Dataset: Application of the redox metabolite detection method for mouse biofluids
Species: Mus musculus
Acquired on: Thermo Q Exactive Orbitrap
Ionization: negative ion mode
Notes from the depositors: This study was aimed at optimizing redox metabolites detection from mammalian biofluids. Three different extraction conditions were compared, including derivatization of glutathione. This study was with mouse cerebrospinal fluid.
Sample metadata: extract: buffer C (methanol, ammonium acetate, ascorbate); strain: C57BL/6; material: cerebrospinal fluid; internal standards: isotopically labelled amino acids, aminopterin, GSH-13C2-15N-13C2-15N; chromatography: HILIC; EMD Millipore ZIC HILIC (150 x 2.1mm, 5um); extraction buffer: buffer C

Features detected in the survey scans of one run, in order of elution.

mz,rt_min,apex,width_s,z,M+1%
93.019,5.15,3.5e4,11,-,-
160.062,5.15,3.4e4,44,-,-
131.071,5.15,2.9e4,38,-,-
89.030,5.15,2.4e4,6,-,-
142.015,5.15,2.4e4,15,-,-
194.940,5.18,2.7e4,8,-,-
232.925,5.20,4.5e4,9,-,-
157.013,5.23,7.4e4,21,-,-
271.105,5.23,4.3e4,22,-,-
125.900,5.23,2.6e4,33,-,-
184.968,5.23,2.6e4,50,-,-
143.035,5.23,2.4e4,72,-,-
89.002,5.25,3.3e4,33,-,-
197.006,5.25,3.2e4,20,-,-
234.158,5.25,2.9e4,9,-,-
159.103,5.25,2.7e4,17,-,-
149.010,5.25,2.6e4,14,-,-
244.064,5.25,2.4e4,16,-,-
125.097,5.25,2.3e4,23,-,-
91.040,5.28,5.0e4,27,-,-
93.019,5.28,3.2e4,17,-,-
172.106,5.28,2.5e4,9,-,-
96.977,5.30,9.6e4,27,-,-
129.039,5.30,2.9e4,68,-,-
217.053,5.33,3.0e4,21,-,-
148.033,5.33,2.9e4,18,-,-
201.113,5.33,2.8e4,24,-,-
158.046,5.33,2.7e4,21,-,-
112.999,5.33,2.5e4,20,-,-
145.087,5.33,2.4e4,8,-,-
187.061,5.33,2.2e4,14,-,-
91.029,5.35,1.5e5,51,-,-
245.030,5.35,1.2e5,41,-,-
171.078,5.35,1.0e5,20,-,-
114.936,5.35,7.8e4,54,-,-
162.960,5.35,5.5e4,89,-,-
245.047,5.35,4.1e4,19,-,-
208.986,5.35,3.5e4,26,-,-
188.057,5.35,3.3e4,24,-,-
311.073,5.35,3.2e4,8,-,-
199.134,5.35,2.7e4,75,-,-
347.043,5.35,2.7e4,11,-,-
246.062,5.35,2.3e4,6,-,-
248.078,5.35,2.2e4,11,-,-
89.022,5.38,1.3e5,5,-,-
99.009,5.38,1.2e5,5,-,-
220.147,5.40,4.1e4,23,-,-
320.896,5.40,3.4e4,25,-,-
211.134,5.40,2.9e4,41,-,-
237.052,5.40,2.5e4,6,-,-
112.040,5.40,2.4e4,21,-,-
244.906,5.40,2.4e4,29,-,-
138.020,5.43,9.4e4,21,-,-
157.051,5.43,3.2e4,8,-,-
159.103,5.43,2.7e4,8,-,-
346.059,5.46,3.6e4,6,-,-
196.011,5.46,3.3e4,17,-,-
156.943,5.46,2.7e4,27,-,-
180.989,5.46,2.2e4,8,-,-
99.009,5.48,1.4e5,5,-,-
228.932,5.48,8.6e4,42,-,-
217.035,5.48,4.0e4,44,-,-
253.031,5.48,2.8e4,6,-,-
141.056,5.48,2.5e4,33,-,-
251.004,5.48,2.4e4,20,-,-
129.030,5.48,2.3e4,11,-,-
201.088,5.48,2.2e4,45,-,-
89.021,5.51,1.2e5,8,-,-
394.966,5.51,6.6e4,5,-,-
135.945,5.51,4.8e4,29,-,-
103.015,5.51,4.8e4,23,-,-
206.067,5.51,3.6e4,45,-,-
193.072,5.53,7.8e4,21,-,-
206.950,5.53,4.8e4,88,-,-
213.150,5.53,2.6e4,17,-,-
294.904,5.53,2.4e4,30,-,-
165.997,5.53,2.4e4,42,-,-
161.046,5.56,2.7e4,27,-,-
130.087,5.58,1.9e5,23,-,-
336.069,5.58,3.6e4,21,-,-
225.150,5.58,2.3e4,14,-,-
188.939,5.61,9.9e4,84,-,-
394.965,5.61,9.5e4,4,-,-
204.913,5.61,4.4e4,44,-,-
353.201,5.61,3.0e4,6,-,-
322.042,5.61,2.7e4,9,-,-
136.101,5.61,2.6e4,21,-,-
127.004,5.61,2.5e4,20,-,-
125.024,5.61,2.2e4,32,-,-
146.966,5.63,3.8e4,39,-,-
89.029,5.63,3.3e4,8,-,-
125.061,5.63,2.4e4,24,-,-
221.012,5.66,1.8e5,5,-,-
89.022,5.66,1.5e5,14,-,-
173.082,5.66,2.4e4,68,-,-
142.051,5.66,2.3e4,9,-,-
187.049,5.68,4.7e4,26,-,-
156.943,5.68,2.6e4,14,-,-
131.071,5.68,2.5e4,44,-,-
213.143,5.68,2.3e4,11,-,-
